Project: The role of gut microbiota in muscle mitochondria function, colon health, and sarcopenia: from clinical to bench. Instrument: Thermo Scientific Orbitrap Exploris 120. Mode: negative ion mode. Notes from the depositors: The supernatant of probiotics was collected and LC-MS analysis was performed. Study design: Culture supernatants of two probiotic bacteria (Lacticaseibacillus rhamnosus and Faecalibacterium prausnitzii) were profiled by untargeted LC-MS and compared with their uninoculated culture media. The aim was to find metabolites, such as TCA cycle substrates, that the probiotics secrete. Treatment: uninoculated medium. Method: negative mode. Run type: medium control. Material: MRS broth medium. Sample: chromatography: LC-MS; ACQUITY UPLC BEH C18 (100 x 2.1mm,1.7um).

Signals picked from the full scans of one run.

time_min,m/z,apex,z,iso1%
1.41,213.0,1.0e7,1,7
1.41,238.0,6.4e6,1,8
1.41,215.0,3.7e6,-,-
1.41,197.0,3.6e6,-,-
1.41,235.0,3.2e6,-,-
1.41,92.9,2.6e6,-,-
1.41,199.0,1.8e6,-,-
1.41,271.1,1.8e6,-,-
1.42,185.0,2.8e7,1,9
1.42,171.0,3.3e6,-,-
1.42,240.0,3.1e6,-,-
1.42,287.1,1.8e6,1,11
1.43,302.1,2.9e8,1,10
1.43,304.1,9.1e7,1,10
1.43,166.0,2.0e7,1,6
1.43,152.0,1.9e7,1,4
1.43,194.0,1.9e6,-,-
1.45,161.0,1.2e7,1,8
1.45,112.1,1.1e7,-,-
1.45,249.1,1.1e7,1,11
1.47,87.0,4.5e6,-,-
1.47,236.1,4.3e6,-,-
1.47,188.1,3.3e6,-,-
1.48,135.0,5.0e7,1,5
1.48,402.1,1.0e7,1,17
1.48,414.1,5.3e6,1,21
1.48,293.1,3.0e6,-,-
1.48,329.1,2.4e6,-,-
1.48,378.1,2.1e6,1,19
1.49,326.1,1.1e8,1,13
1.49,266.1,6.4e7,1,10
1.49,134.0,5.0e7,-,-
1.49,533.2,2.0e7,1,24
1.49,147.0,5.7e6,-,-
1.50,309.1,1.7e7,1,13
1.50,351.1,1.9e6,1,12
1.50,365.1,1.9e6,1,15
1.51,459.2,1.5e7,1,22
1.51,277.2,4.2e6,-,-
1.51,370.1,3.3e6,1,16
1.51,544.3,2.6e6,1,29
1.52,285.1,6.8e6,1,14
1.52,103.0,2.9e6,-,-
1.53,192.1,5.4e7,1,12
1.53,257.1,4.0e6,1,14
1.54,494.1,3.9e6,1,23
1.55,227.0,1.2e7,1,9
1.58,277.2,8.4e6,1,17
1.59,241.1,5.4e6,-,-
1.59,201.1,2.4e6,-,-
1.60,117.1,5.4e6,1,6
1.60,75.0,4.3e6,-,-
1.60,202.1,2.8e6,-,-
1.60,287.1,2.5e6,-,-
1.61,206.1,1.9e7,1,12
1.63,169.1,1.4e7,1,7
1.63,249.1,7.8e6,-,-
1.63,199.1,3.7e6,-,-
1.63,143.0,1.8e6,-,-
1.65,251.1,2.1e6,-,-
1.66,133.1,6.5e7,-,-
1.66,283.1,3.7e6,1,13
1.66,342.2,2.5e6,1,20
1.68,196.1,6.7e6,-,-
1.71,233.1,1.8e7,1,12
1.71,172.0,3.1e6,-,-
1.71,257.1,3.0e6,-,-
1.71,141.0,2.1e6,-,-
1.71,154.0,2.0e6,-,-
1.72,164.1,2.0e6,1,6
1.76,140.0,3.4e6,-,-
1.76,100.0,3.1e6,-,-
1.77,129.0,7.4e6,-,-
1.77,144.0,3.5e6,-,-
1.79,263.1,1.3e7,1,17
1.79,290.1,4.2e6,1,16
1.79,187.1,2.1e6,-,-
1.81,158.1,3.8e7,1,8
1.81,243.2,1.9e7,1,13
1.81,182.0,1.0e7,-,-
1.81,259.1,8.2e6,1,13
1.82,338.1,3.9e6,1,15
1.82,423.2,2.2e6,1,32
1.82,440.2,2.0e6,1,24
1.83,281.1,1.8e6,1,14
1.84,101.0,5.6e6,1,5
1.84,131.0,1.9e6,-,-
1.85,183.1,1.2e7,-,-
1.85,179.1,5.3e6,-,-
1.85,299.1,3.5e6,-,-
1.85,215.0,2.5e6,-,-
1.85,278.1,2.3e6,1,10
1.86,231.1,4.8e6,1,14
1.86,71.0,3.4e6,-,-
1.87,359.1,2.2e6,1,18
1.89,172.1,1.9e7,1,8
1.89,249.1,5.7e6,1,10
1.89,352.2,1.9e6,1,17
1.90,226.1,2.0e7,1,11
1.90,357.1,7.0e6,1,13
